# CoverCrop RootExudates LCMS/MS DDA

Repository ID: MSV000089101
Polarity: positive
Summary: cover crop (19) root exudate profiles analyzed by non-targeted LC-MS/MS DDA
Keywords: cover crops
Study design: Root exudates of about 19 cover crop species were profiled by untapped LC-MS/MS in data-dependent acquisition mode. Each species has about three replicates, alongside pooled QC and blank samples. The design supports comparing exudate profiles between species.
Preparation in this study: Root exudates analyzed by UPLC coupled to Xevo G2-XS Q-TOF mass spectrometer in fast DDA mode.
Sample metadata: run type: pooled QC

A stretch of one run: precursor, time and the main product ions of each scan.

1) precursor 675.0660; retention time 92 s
483.014; 1.00
484.020; 0.30
465.009; 0.15
465.032; 0.12
483.046; 0.10
212.222; 0.05
482.001; 0.04
83.084; 0.04
600.930; 0.04
540.960; 0.04
290.962; 0.04
379.963; 0.04
362.954; 0.04
589.056; 0.04

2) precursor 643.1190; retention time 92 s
451.081; 1.00
259.017; 0.55
452.081; 0.13
451.054; 0.12
433.063; 0.12
453.064; 0.09
237.050; 0.04
254.988; 0.03
260.028; 0.03
277.020; 0.03
425.941; 0.03
443.060; 0.03
473.098; 0.03
375.025; 0.02

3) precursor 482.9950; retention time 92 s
290.958; 1.00
291.960; 0.53
215.058; 0.24
167.039; 0.20
423.286; 0.17
219.022; 0.16
291.049; 0.14
223.986; 0.14
464.990; 0.12
308.977; 0.09
163.063; 0.09
192.162; 0.09
219.033; 0.09
406.966; 0.09

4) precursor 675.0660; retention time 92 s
483.019; 1.00
465.016; 0.24
484.016; 0.14
482.990; 0.11
482.019; 0.07
481.999; 0.07
290.950; 0.07
464.994; 0.07
468.225; 0.07
535.990; 0.07
484.035; 0.06
467.026; 0.05
462.025; 0.05
406.988; 0.05

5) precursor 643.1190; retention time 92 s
259.018; 1.00
451.068; 0.87
451.093; 0.38
452.064; 0.28
452.084; 0.26
237.031; 0.21
453.055; 0.12
433.055; 0.12
262.167; 0.09
237.050; 0.07
612.725; 0.06
352.032; 0.06
383.089; 0.05
253.015; 0.05

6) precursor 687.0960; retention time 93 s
495.043; 1.00
496.046; 0.12
475.041; 0.12
495.002; 0.08
496.031; 0.07
687.093; 0.05
496.060; 0.04
237.039; 0.04
475.028; 0.04
432.271; 0.03
100.112; 0.02
362.022; 0.02
437.843; 0.02
494.989; 0.02

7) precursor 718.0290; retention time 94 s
525.972; 1.00
526.988; 0.60
526.961; 0.34
527.005; 0.22
503.998; 0.12
424.120; 0.11
505.001; 0.10
229.171; 0.09
468.054; 0.07
526.024; 0.07
237.033; 0.07
449.079; 0.06
489.031; 0.06
489.013; 0.06

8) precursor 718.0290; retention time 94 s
525.975; 1.00
526.992; 0.43
504.001; 0.40
526.974; 0.36
527.012; 0.16
699.060; 0.12
701.018; 0.11
452.255; 0.10
526.001; 0.09
649.046; 0.08
445.080; 0.08
643.999; 0.07
483.014; 0.07
700.035; 0.07

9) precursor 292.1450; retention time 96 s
100.118; 1.00
100.111; 0.82
83.083; 0.39
83.089; 0.23
84.093; 0.12
101.117; 0.10
91.051; 0.10
116.108; 0.08
163.092; 0.08
112.119; 0.07
193.057; 0.07
101.031; 0.07
91.059; 0.06
104.035; 0.06

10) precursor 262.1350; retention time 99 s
244.155; 1.00
96.045; 0.27
144.065; 0.17
226.145; 0.16
97.029; 0.12
245.158; 0.08
112.112; 0.08
115.039; 0.06
162.077; 0.06
127.040; 0.06
178.123; 0.05
83.087; 0.02

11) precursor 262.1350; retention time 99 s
244.155; 1.00
96.045; 0.28
144.066; 0.19
226.144; 0.17
97.029; 0.13
245.159; 0.10
162.077; 0.08
112.113; 0.07
115.039; 0.06
178.125; 0.06
127.040; 0.06
83.087; 0.02
145.049; 0.02

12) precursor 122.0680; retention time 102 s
106.066; 1.00
120.083; 0.92
79.055; 0.91
77.039; 0.71
107.076; 0.63
107.067; 0.24
80.064; 0.21
94.069; 0.18
89.038; 0.16
81.056; 0.14
92.051; 0.12
77.046; 0.10
93.068; 0.10
80.045; 0.09

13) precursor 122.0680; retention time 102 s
106.066; 1.00
79.054; 0.57
77.041; 0.44
79.061; 0.42
107.079; 0.40
107.070; 0.27
106.072; 0.25
94.067; 0.16
120.079; 0.14
105.071; 0.11
80.047; 0.11
79.068; 0.09
77.031; 0.06
95.063; 0.06

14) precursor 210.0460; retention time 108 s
146.061; 1.00
91.055; 0.20
118.069; 0.18
117.056; 0.14
103.052; 0.09
118.060; 0.06
117.066; 0.06
91.061; 0.06
119.072; 0.05
128.055; 0.05
103.058; 0.04
101.037; 0.03
166.108; 0.03
164.064; 0.03

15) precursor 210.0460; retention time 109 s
146.061; 1.00
117.058; 0.35
118.065; 0.31
146.068; 0.28
118.073; 0.10
164.085; 0.08
147.064; 0.08
119.071; 0.07
91.061; 0.07
91.054; 0.07
116.050; 0.06
120.077; 0.05
128.051; 0.04
103.053; 0.03

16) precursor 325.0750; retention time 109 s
146.062; 1.00
250.084; 0.25
185.077; 0.10
250.071; 0.10
175.152; 0.09
153.960; 0.08
149.029; 0.07
181.969; 0.07
177.990; 0.07
241.967; 0.07
169.014; 0.06
116.995; 0.06
132.036; 0.06
147.065; 0.06

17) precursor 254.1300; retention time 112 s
195.114; 1.00
125.072; 0.34
167.120; 0.25
98.061; 0.10
162.069; 0.08
194.125; 0.06
70.064; 0.06
126.086; 0.05
122.100; 0.05
208.099; 0.04
77.037; 0.04
166.963; 0.04
135.081; 0.04
150.097; 0.04

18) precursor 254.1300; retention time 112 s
195.112; 1.00
167.119; 0.27
195.123; 0.25
125.071; 0.16
196.120; 0.12
98.059; 0.08
196.131; 0.06
150.914; 0.05
190.055; 0.05
126.058; 0.04
122.026; 0.04
167.131; 0.04
70.069; 0.04
177.089; 0.04

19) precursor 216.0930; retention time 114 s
88.041; 1.00
74.024; 0.88
83.086; 0.40
116.037; 0.19
55.054; 0.18
70.029; 0.14
134.046; 0.14
116.029; 0.10
98.062; 0.05
170.120; 0.05
116.072; 0.04
188.044; 0.04
99.016; 0.03
116.021; 0.03

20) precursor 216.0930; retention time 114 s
88.039; 1.00
74.025; 0.97
83.086; 0.76
116.036; 0.43
70.028; 0.23
55.055; 0.20
88.046; 0.16
134.044; 0.12
170.118; 0.06
89.037; 0.06
89.045; 0.04
198.154; 0.03
117.045; 0.03
98.062; 0.03

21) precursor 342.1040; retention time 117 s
180.090; 1.00
126.058; 0.20
110.098; 0.18
108.081; 0.18
181.099; 0.15
244.159; 0.12
96.045; 0.11
217.074; 0.08
297.077; 0.08
208.139; 0.08
127.038; 0.08
144.061; 0.07
181.084; 0.07
324.131; 0.07

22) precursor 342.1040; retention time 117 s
180.089; 1.00
306.113; 0.20
110.096; 0.18
126.055; 0.11
108.088; 0.08
181.091; 0.07
244.154; 0.06
110.102; 0.05
324.121; 0.05
181.102; 0.05
200.048; 0.05
190.139; 0.04
208.133; 0.04
108.045; 0.04

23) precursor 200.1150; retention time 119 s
142.103; 1.00
98.095; 0.57
182.135; 0.56
98.102; 0.34
140.094; 0.23
112.057; 0.18
183.153; 0.17
143.105; 0.16
96.963; 0.14
144.076; 0.13
154.075; 0.11
141.025; 0.11
72.937; 0.10
103.057; 0.10

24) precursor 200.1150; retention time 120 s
98.098; 1.00
142.102; 0.67
182.135; 0.36
142.111; 0.17
140.090; 0.16
98.108; 0.14
114.071; 0.10
124.092; 0.09
70.066; 0.09
112.112; 0.09
117.074; 0.09
77.044; 0.08
96.086; 0.08
140.081; 0.08

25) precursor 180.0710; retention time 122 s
134.100; 1.00
165.080; 0.40
164.065; 0.23
91.056; 0.18
107.074; 0.17
164.076; 0.14
106.072; 0.13
136.099; 0.11
93.054; 0.09
108.075; 0.06
123.090; 0.06
118.061; 0.05
137.048; 0.05
162.089; 0.05

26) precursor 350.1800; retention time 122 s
159.043; 1.00
112.116; 0.26
72.077; 0.19
276.127; 0.16
129.139; 0.13
333.179; 0.12
187.117; 0.12
262.106; 0.12
187.044; 0.12
157.135; 0.10
306.118; 0.10
258.113; 0.10
190.136; 0.09
169.042; 0.09

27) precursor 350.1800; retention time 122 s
159.048; 1.00
333.187; 0.14
146.163; 0.12
213.010; 0.10
154.029; 0.09
333.173; 0.09
155.120; 0.08
332.101; 0.07
160.046; 0.07
131.050; 0.07
113.032; 0.06
146.119; 0.06
147.168; 0.06
184.063; 0.06

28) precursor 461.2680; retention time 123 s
244.156; 1.00
262.167; 0.77
321.062; 0.12
263.170; 0.10
340.067; 0.10
103.046; 0.10
240.115; 0.09
263.180; 0.09
245.152; 0.08
225.068; 0.08
315.999; 0.07
279.126; 0.06
321.051; 0.06
127.046; 0.06

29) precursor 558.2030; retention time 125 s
262.166; 1.00
244.153; 0.34
263.178; 0.19
262.181; 0.19
263.167; 0.17
214.145; 0.09
217.103; 0.06
294.006; 0.04
305.048; 0.04
245.148; 0.04
247.069; 0.04
344.124; 0.04
385.048; 0.04
477.069; 0.04

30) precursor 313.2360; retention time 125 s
114.127; 1.00
114.133; 0.62
98.974; 0.18
134.073; 0.17
153.054; 0.15
71.054; 0.15
83.085; 0.12
183.029; 0.11
146.053; 0.11
268.088; 0.10
296.009; 0.09
100.935; 0.09
220.138; 0.08
177.073; 0.08

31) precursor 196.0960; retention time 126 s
160.115; 1.00
180.107; 0.80
178.121; 0.54
166.087; 0.48
181.115; 0.48
136.077; 0.40
180.096; 0.37
163.108; 0.27
166.082; 0.22
137.090; 0.21
163.099; 0.21
162.086; 0.19
110.063; 0.15
117.062; 0.14

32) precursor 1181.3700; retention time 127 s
1181.356; 1.00
924.583; 0.10
660.178; 0.09
672.335; 0.09
307.105; 0.07
921.671; 0.06
1145.762; 0.06
820.155; 0.06
968.286; 0.05
1052.232; 0.05
1145.319; 0.05
1175.568; 0.05
145.056; 0.05
253.066; 0.05

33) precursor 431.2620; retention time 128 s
232.158; 1.00
214.147; 0.50
258.136; 0.11
215.145; 0.10
132.068; 0.08
215.157; 0.07
213.077; 0.07
183.992; 0.07
268.028; 0.06
177.093; 0.06
233.150; 0.06
220.093; 0.06
344.108; 0.06
213.018; 0.05

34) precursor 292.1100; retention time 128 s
129.021; 1.00
274.130; 0.92
174.152; 0.39
98.094; 0.23
101.023; 0.23
156.143; 0.21
128.036; 0.19
192.046; 0.17
147.030; 0.15
200.050; 0.13
192.019; 0.13
200.125; 0.12
175.034; 0.12
192.063; 0.12

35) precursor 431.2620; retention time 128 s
214.143; 1.00
232.156; 0.91
167.030; 0.17
215.148; 0.10
100.121; 0.10
252.041; 0.10
144.989; 0.08
185.046; 0.08
252.002; 0.08
350.203; 0.08
367.160; 0.07
86.098; 0.06
168.062; 0.06
226.056; 0.06

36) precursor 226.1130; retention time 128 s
96.046; 1.00
96.040; 0.59
97.028; 0.44
125.077; 0.26
108.046; 0.25
115.040; 0.24
178.128; 0.15
127.986; 0.14
168.109; 0.14
69.032; 0.14
116.110; 0.14
122.106; 0.14
144.043; 0.14
150.119; 0.13

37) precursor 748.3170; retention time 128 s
748.326; 1.00
730.322; 0.72
731.307; 0.59
406.207; 0.42
244.155; 0.34
730.296; 0.29
568.250; 0.17
262.171; 0.16
178.128; 0.12
568.281; 0.12
586.197; 0.12
263.175; 0.11
533.136; 0.11
521.616; 0.10

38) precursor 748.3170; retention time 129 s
748.325; 1.00
730.317; 0.60
262.168; 0.34
244.155; 0.27
731.319; 0.14
244.167; 0.10
731.297; 0.10
406.204; 0.09
550.245; 0.06
229.165; 0.05
345.059; 0.05
226.149; 0.04
406.220; 0.04
508.087; 0.04

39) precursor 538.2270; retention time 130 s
258.047; 1.00
376.189; 0.74
520.246; 0.71
307.072; 0.67
232.155; 0.66
323.061; 0.64
344.109; 0.62
244.164; 0.52
521.117; 0.52
529.695; 0.49
216.137; 0.48
407.158; 0.48
262.155; 0.46
294.131; 0.43

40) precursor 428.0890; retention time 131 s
213.012; 1.00
387.065; 0.12
410.224; 0.10
201.982; 0.10
392.213; 0.09
340.165; 0.08
198.124; 0.07
255.077; 0.07
339.099; 0.06
153.049; 0.05
267.164; 0.05
428.092; 0.05
383.189; 0.05
249.161; 0.05

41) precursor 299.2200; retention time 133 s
100.112; 1.00
200.146; 0.40
182.136; 0.24
83.087; 0.17
101.119; 0.08
182.143; 0.07
142.105; 0.07
183.135; 0.03
183.145; 0.02
158.049; 0.02

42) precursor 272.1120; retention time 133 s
94.029; 1.00
122.024; 0.44
178.032; 0.35
255.096; 0.20
182.997; 0.18
110.980; 0.15
213.009; 0.15
83.087; 0.15
229.107; 0.15
98.974; 0.14
112.116; 0.14
70.065; 0.12
125.065; 0.12
135.058; 0.12

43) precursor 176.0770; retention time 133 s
132.082; 1.00
117.058; 0.32
95.059; 0.24
133.083; 0.23
134.101; 0.20
77.044; 0.18
91.059; 0.18
142.068; 0.14
134.090; 0.13
161.084; 0.13
95.068; 0.12
107.054; 0.12
134.048; 0.11
118.040; 0.11

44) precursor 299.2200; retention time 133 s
100.113; 1.00
200.146; 0.52
182.138; 0.37
83.085; 0.18
142.107; 0.11
213.006; 0.08
142.099; 0.07
101.121; 0.07
183.137; 0.03
150.091; 0.03
109.951; 0.03
148.069; 0.03
98.094; 0.02
154.086; 0.02

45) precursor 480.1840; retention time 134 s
244.154; 1.00
462.202; 0.55
262.159; 0.21
226.151; 0.18
226.140; 0.18
262.170; 0.16
417.137; 0.05
118.086; 0.05
138.058; 0.05
144.070; 0.04
445.180; 0.04
133.055; 0.04
463.171; 0.04
227.148; 0.04

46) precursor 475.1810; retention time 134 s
260.087; 1.00
200.067; 0.42
261.094; 0.11
276.142; 0.09
258.133; 0.06
216.121; 0.04
216.130; 0.04
201.074; 0.03
214.995; 0.03
377.085; 0.02
180.052; 0.02
207.117; 0.02
217.130; 0.02
142.131; 0.02

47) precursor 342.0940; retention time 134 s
244.153; 1.00
244.167; 0.47
245.165; 0.16
96.044; 0.13
226.141; 0.13
245.155; 0.10
136.067; 0.10
226.153; 0.09
144.068; 0.09
144.061; 0.08
142.128; 0.08
110.072; 0.08
162.080; 0.07
251.082; 0.07

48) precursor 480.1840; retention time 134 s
244.155; 1.00
462.202; 0.16
463.208; 0.13
226.141; 0.12
262.167; 0.12
245.160; 0.10
227.151; 0.09
444.187; 0.07
118.085; 0.06
235.068; 0.05
266.145; 0.05
262.156; 0.05
97.030; 0.05
169.079; 0.04

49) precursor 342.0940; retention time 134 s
244.154; 1.00
226.144; 0.28
144.066; 0.17
96.048; 0.16
162.082; 0.09
245.161; 0.09
324.113; 0.08
211.109; 0.07
136.063; 0.05
234.079; 0.05
227.150; 0.05
193.098; 0.05
166.136; 0.05
245.152; 0.05

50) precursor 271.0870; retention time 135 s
179.106; 1.00
165.090; 0.26
211.097; 0.18
225.107; 0.16
153.091; 0.13
110.975; 0.06
154.050; 0.05
175.072; 0.05
180.105; 0.05
207.100; 0.04
110.067; 0.04
81.070; 0.04
134.089; 0.04
149.077; 0.03

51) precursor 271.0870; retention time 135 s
179.104; 1.00
165.090; 0.38
179.115; 0.36
225.110; 0.17
207.103; 0.12
180.105; 0.11
167.088; 0.08
236.134; 0.08
180.086; 0.07
81.072; 0.06
149.025; 0.06
226.103; 0.05
120.997; 0.05
140.993; 0.05

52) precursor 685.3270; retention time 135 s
118.087; 1.00
568.268; 0.28
668.289; 0.09
666.340; 0.05
590.604; 0.04
605.173; 0.04
667.251; 0.03
371.158; 0.03
345.055; 0.03
494.111; 0.03
588.220; 0.03
119.086; 0.03
355.097; 0.03
216.122; 0.02

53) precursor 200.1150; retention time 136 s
142.104; 1.00
98.097; 0.52
182.135; 0.44
140.088; 0.28
114.074; 0.12
112.057; 0.05
100.056; 0.04
143.106; 0.04
99.101; 0.03
141.094; 0.03
81.070; 0.03
143.113; 0.03
183.139; 0.02

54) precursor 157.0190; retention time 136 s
111.044; 1.00
111.051; 0.30
112.049; 0.12
109.033; 0.11
130.055; 0.09
112.064; 0.07
139.044; 0.07
128.050; 0.07
98.102; 0.06
143.081; 0.06
93.035; 0.06
139.036; 0.06
83.087; 0.04
140.052; 0.04

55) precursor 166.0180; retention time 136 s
84.963; 1.00
84.956; 0.20
93.038; 0.19
97.001; 0.09
108.041; 0.09
122.022; 0.08
108.051; 0.08
151.101; 0.08
94.069; 0.07
120.091; 0.07
139.123; 0.07
148.121; 0.07
110.035; 0.06
133.089; 0.06

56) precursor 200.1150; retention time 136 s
142.104; 1.00
98.097; 0.47
182.136; 0.40
140.088; 0.25
114.073; 0.10
143.109; 0.05
112.058; 0.05
183.139; 0.04
100.056; 0.03
99.101; 0.03
124.093; 0.02
126.073; 0.02
79.054; 0.02

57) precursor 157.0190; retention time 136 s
111.044; 1.00
109.033; 0.15
130.067; 0.13
83.013; 0.12
97.068; 0.06
83.092; 0.06
81.035; 0.06
85.029; 0.05
103.055; 0.04
65.038; 0.04
93.034; 0.04
112.028; 0.03
131.070; 0.03
115.048; 0.03

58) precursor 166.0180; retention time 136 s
84.961; 1.00
94.027; 0.13
108.042; 0.12
78.047; 0.10
65.039; 0.09
93.075; 0.09
95.064; 0.07
138.092; 0.06
121.063; 0.06
103.029; 0.06
108.081; 0.06
95.079; 0.05
109.077; 0.04
103.055; 0.04

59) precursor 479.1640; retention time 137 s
138.057; 1.00
244.155; 0.45
168.067; 0.33
186.078; 0.24
144.065; 0.17
204.089; 0.16
462.201; 0.11
126.055; 0.09
226.151; 0.07
139.061; 0.06
178.122; 0.04
226.137; 0.04
376.023; 0.04
215.153; 0.04

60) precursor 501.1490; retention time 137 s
429.153; 1.00
226.075; 0.47
298.098; 0.36
430.152; 0.27
128.068; 0.14
224.043; 0.08
208.066; 0.08
298.068; 0.07
252.075; 0.07
402.177; 0.07
211.149; 0.06
348.163; 0.06
358.430; 0.05
239.070; 0.05

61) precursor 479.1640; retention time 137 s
138.056; 1.00
186.076; 0.29
244.154; 0.26
204.085; 0.16
168.063; 0.15
144.069; 0.14
138.066; 0.13
126.055; 0.11
96.049; 0.07
214.150; 0.07
139.060; 0.07
462.188; 0.06
126.062; 0.06
181.057; 0.05

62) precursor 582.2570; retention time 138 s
244.155; 1.00
582.256; 0.56
564.269; 0.54
226.146; 0.52
564.237; 0.43
178.120; 0.37
258.171; 0.25
179.132; 0.24
222.152; 0.20
565.265; 0.19
244.173; 0.19
262.173; 0.19
178.138; 0.18
245.177; 0.18

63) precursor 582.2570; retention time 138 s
564.269; 1.00
244.155; 0.70
564.250; 0.40
127.045; 0.30
449.118; 0.29
388.195; 0.29
565.254; 0.28
565.276; 0.27
564.289; 0.26
262.167; 0.25
565.291; 0.25
178.127; 0.24
406.221; 0.23
384.226; 0.22

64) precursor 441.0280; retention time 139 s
222.132; 1.00
242.103; 0.29
397.112; 0.21
242.146; 0.11
396.194; 0.10
398.118; 0.10
243.139; 0.07
243.099; 0.07
153.050; 0.06
225.019; 0.06
178.055; 0.06
362.188; 0.06
112.115; 0.05
300.035; 0.05

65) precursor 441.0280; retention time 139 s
222.127; 1.00
242.101; 0.67
222.141; 0.31
397.116; 0.24
223.139; 0.10
397.100; 0.10
192.052; 0.08
243.180; 0.08
229.038; 0.07
342.126; 0.07
192.042; 0.07
244.167; 0.07
355.107; 0.06
294.140; 0.05

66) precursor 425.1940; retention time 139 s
245.161; 1.00
244.155; 0.42
263.188; 0.21
227.152; 0.16
408.207; 0.16
390.172; 0.15
129.054; 0.12
170.118; 0.10
69.039; 0.10
222.119; 0.10
384.136; 0.10
166.060; 0.09
230.096; 0.09
187.085; 0.09

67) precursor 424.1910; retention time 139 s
244.156; 1.00
112.114; 0.20
406.209; 0.18
226.147; 0.13
245.160; 0.13
178.122; 0.08
262.160; 0.08
112.108; 0.07
407.219; 0.06
262.171; 0.05
113.115; 0.04
388.188; 0.04
373.186; 0.04
245.148; 0.04

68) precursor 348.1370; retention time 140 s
330.156; 1.00
126.053; 0.69
286.165; 0.46
331.155; 0.34
144.066; 0.32
208.138; 0.26
126.061; 0.24
98.103; 0.22
112.115; 0.20
186.077; 0.16
156.103; 0.15
97.031; 0.15
226.147; 0.14
96.049; 0.14

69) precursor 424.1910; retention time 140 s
244.155; 1.00
112.111; 0.33
406.206; 0.26
262.164; 0.15
245.163; 0.12
226.142; 0.11
213.071; 0.05
407.207; 0.05
226.158; 0.04
368.405; 0.04
299.094; 0.03
407.224; 0.03
263.170; 0.03
178.118; 0.03

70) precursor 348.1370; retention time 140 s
330.152; 1.00
330.167; 0.83
126.057; 0.75
126.065; 0.66
331.151; 0.40
226.145; 0.32
196.999; 0.31
126.051; 0.31
144.067; 0.27
286.177; 0.25
109.028; 0.23
331.167; 0.22
142.125; 0.21
268.151; 0.21

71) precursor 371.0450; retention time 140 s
172.133; 1.00
90.058; 0.23
173.133; 0.09
129.102; 0.07
153.039; 0.06
216.038; 0.06
116.112; 0.06
197.035; 0.06
252.075; 0.06
170.046; 0.05
85.033; 0.05
171.025; 0.05
212.983; 0.05
157.059; 0.05

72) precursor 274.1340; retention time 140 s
135.083; 1.00
163.074; 0.99
163.081; 0.66
93.072; 0.62
257.064; 0.57
180.110; 0.48
181.088; 0.35
135.077; 0.32
107.084; 0.27
153.098; 0.26
85.032; 0.24
135.090; 0.24
79.051; 0.24
79.057; 0.21

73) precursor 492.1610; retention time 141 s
260.103; 1.00
286.085; 0.30
260.117; 0.22
214.142; 0.20
407.153; 0.19
408.153; 0.17
348.062; 0.16
169.048; 0.15
261.115; 0.14
278.119; 0.12
171.081; 0.11
199.083; 0.09
475.201; 0.09
230.091; 0.08

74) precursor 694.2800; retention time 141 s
676.279; 1.00
533.235; 0.24
244.171; 0.24
677.277; 0.21
574.161; 0.15
361.048; 0.13
496.240; 0.13
659.302; 0.12
355.077; 0.11
678.295; 0.10
178.127; 0.10
248.060; 0.09
311.167; 0.09
393.019; 0.09

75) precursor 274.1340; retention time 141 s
163.075; 1.00
180.103; 0.67
135.078; 0.52
107.086; 0.44
93.070; 0.40
107.092; 0.39
181.092; 0.31
79.054; 0.28
181.082; 0.24
221.127; 0.22
128.111; 0.22
117.073; 0.20
91.055; 0.20
153.090; 0.17

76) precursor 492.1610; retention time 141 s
260.103; 1.00
407.166; 0.51
286.086; 0.41
260.124; 0.41
132.076; 0.31
287.091; 0.27
286.098; 0.20
408.159; 0.18
408.191; 0.17
261.104; 0.15
214.142; 0.15
177.068; 0.14
251.062; 0.13
398.096; 0.12

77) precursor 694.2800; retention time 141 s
676.273; 1.00
676.300; 0.79
659.288; 0.62
677.287; 0.47
370.186; 0.41
658.254; 0.37
632.135; 0.27
686.794; 0.25
677.182; 0.22
254.124; 0.19
229.179; 0.16
355.038; 0.16
395.104; 0.16
640.277; 0.14

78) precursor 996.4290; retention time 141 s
601.499; 1.00
159.063; 0.82
904.860; 0.76
341.052; 0.69
599.071; 0.67
641.229; 0.61
718.312; 0.53
244.159; 0.49
646.040; 0.49
876.185; 0.49
448.186; 0.47
645.034; 0.47
671.125; 0.45
942.367; 0.45

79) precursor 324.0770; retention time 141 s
146.061; 1.00
162.041; 0.31
284.096; 0.17
144.063; 0.13
306.096; 0.12
126.124; 0.12
267.144; 0.12
243.118; 0.11
96.050; 0.11
171.106; 0.11
188.137; 0.10
118.066; 0.10
279.145; 0.10
242.074; 0.09

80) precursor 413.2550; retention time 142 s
214.145; 1.00
132.067; 0.23
114.056; 0.18
215.151; 0.09
114.062; 0.06
136.063; 0.05
86.062; 0.05
133.065; 0.03
338.134; 0.03
244.152; 0.02
145.024; 0.02
277.102; 0.02
155.082; 0.02

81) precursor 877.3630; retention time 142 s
877.368; 1.00
717.057; 0.06
245.156; 0.05
678.048; 0.04
264.171; 0.04
652.060; 0.04
228.158; 0.03
265.182; 0.03
517.145; 0.03
660.747; 0.03
831.260; 0.02
250.130; 0.02
263.168; 0.02
352.133; 0.02

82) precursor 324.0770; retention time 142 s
146.059; 1.00
162.041; 0.23
156.110; 0.18
96.047; 0.17
147.069; 0.16
244.154; 0.16
242.082; 0.15
117.065; 0.14
214.086; 0.11
284.099; 0.11
170.024; 0.10
133.056; 0.10
242.067; 0.08
158.070; 0.08

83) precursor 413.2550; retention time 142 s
214.144; 1.00
132.072; 0.23
132.064; 0.16
114.054; 0.14
215.147; 0.13
162.042; 0.09
114.062; 0.07
136.059; 0.04
136.066; 0.04
213.080; 0.03
398.077; 0.03
342.196; 0.03
150.037; 0.02

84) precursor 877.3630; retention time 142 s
877.369; 1.00
859.357; 0.04
245.153; 0.03
226.147; 0.03
262.178; 0.03
682.039; 0.03
433.198; 0.03
263.167; 0.02
869.790; 0.02
587.089; 0.02
210.135; 0.02
262.166; 0.02
770.244; 0.02
649.166; 0.02

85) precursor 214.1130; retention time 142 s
114.055; 1.00
86.060; 0.97
83.086; 0.13
68.049; 0.08
55.055; 0.08
115.058; 0.06
96.045; 0.06
132.067; 0.04
87.064; 0.04
83.093; 0.03

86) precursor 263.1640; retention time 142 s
98.098; 1.00
174.151; 0.97
156.138; 0.79
222.125; 0.72
130.087; 0.45
222.137; 0.45
114.091; 0.24
72.045; 0.22
96.082; 0.19
116.106; 0.18
156.146; 0.17
157.143; 0.10
166.085; 0.10
58.071; 0.09

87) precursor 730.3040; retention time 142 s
712.303; 1.00
730.313; 0.77
713.307; 0.28
404.192; 0.12
244.156; 0.03
694.303; 0.02
550.255; 0.02

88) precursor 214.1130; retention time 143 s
114.056; 1.00
86.061; 0.99
83.085; 0.11
68.050; 0.11
132.067; 0.06
96.043; 0.03
97.032; 0.03
87.063; 0.03
55.059; 0.02
115.039; 0.02
83.094; 0.02

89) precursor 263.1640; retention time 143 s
222.128; 1.00
130.088; 0.55
98.096; 0.55
156.139; 0.51
174.151; 0.50
114.091; 0.31
245.157; 0.17
116.107; 0.17
72.050; 0.13
72.043; 0.13
98.103; 0.11
156.149; 0.09
116.101; 0.07
131.088; 0.07

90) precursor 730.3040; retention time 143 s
712.305; 1.00
730.313; 0.98
713.309; 0.27
404.191; 0.14
242.141; 0.04
244.154; 0.03
262.167; 0.03
550.248; 0.02

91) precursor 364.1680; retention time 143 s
214.147; 1.00
346.195; 0.18
226.145; 0.13
232.153; 0.11
215.148; 0.10
174.152; 0.07
175.066; 0.05
81.036; 0.05
143.037; 0.05
167.007; 0.05
114.056; 0.04
156.101; 0.04
233.157; 0.04
212.084; 0.04
